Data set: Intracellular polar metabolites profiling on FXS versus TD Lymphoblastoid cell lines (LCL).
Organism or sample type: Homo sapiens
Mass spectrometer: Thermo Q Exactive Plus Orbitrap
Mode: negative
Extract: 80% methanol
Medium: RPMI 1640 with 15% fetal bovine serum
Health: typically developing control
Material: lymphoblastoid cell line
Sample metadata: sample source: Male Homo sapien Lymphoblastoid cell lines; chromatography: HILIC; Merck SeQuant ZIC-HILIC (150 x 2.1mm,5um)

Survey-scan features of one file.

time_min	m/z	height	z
9.64	225.061	7.1e5	1
9.64	161.045	5.2e5	-
9.66	96.968	8.6e7	-
9.66	168.990	2.5e6	-
9.66	129.091	1.4e6	-
9.71	78.958	1.7e7	-
9.71	122.024	1.6e7	-
9.71	134.046	1.7e6	-
9.71	165.018	5.5e5	-
9.74	115.075	2.9e6	-
9.74	445.054	6.4e5	1
9.76	505.989	1.8e7	1
9.76	625.934	6.5e5	1
9.78	96.968	4.9e7	-
9.78	107.035	1.6e6	-
9.78	263.476	1.0e6	2
9.79	527.958	2.5e6	1
9.81	426.023	8.1e5	1
9.81	545.969	5.4e5	1
9.83	134.046	3.9e6	-
9.83	93.033	1.1e6	-
9.86	78.958	8.8e6	-
9.88	115.075	2.8e6	-
9.90	106.040	4.2e6	1
9.90	132.056	1.0e6	-
9.90	131.035	6.4e5	-
9.90	122.035	5.1e5	-
9.91	421.066	6.1e5	1
9.93	566.052	1.6e6	-
9.96	565.048	9.0e6	-
9.96	402.995	4.3e6	1
9.98	89.023	2.8e6	-
10.00	78.958	5.2e6	-
10.03	98.966	9.9e5	-
10.05	115.075	3.0e6	-
10.07	109.039	9.2e5	-
10.07	113.023	5.6e5	-
10.15	96.968	1.8e7	-
10.15	78.958	4.1e6	-
10.17	259.023	5.7e5	1
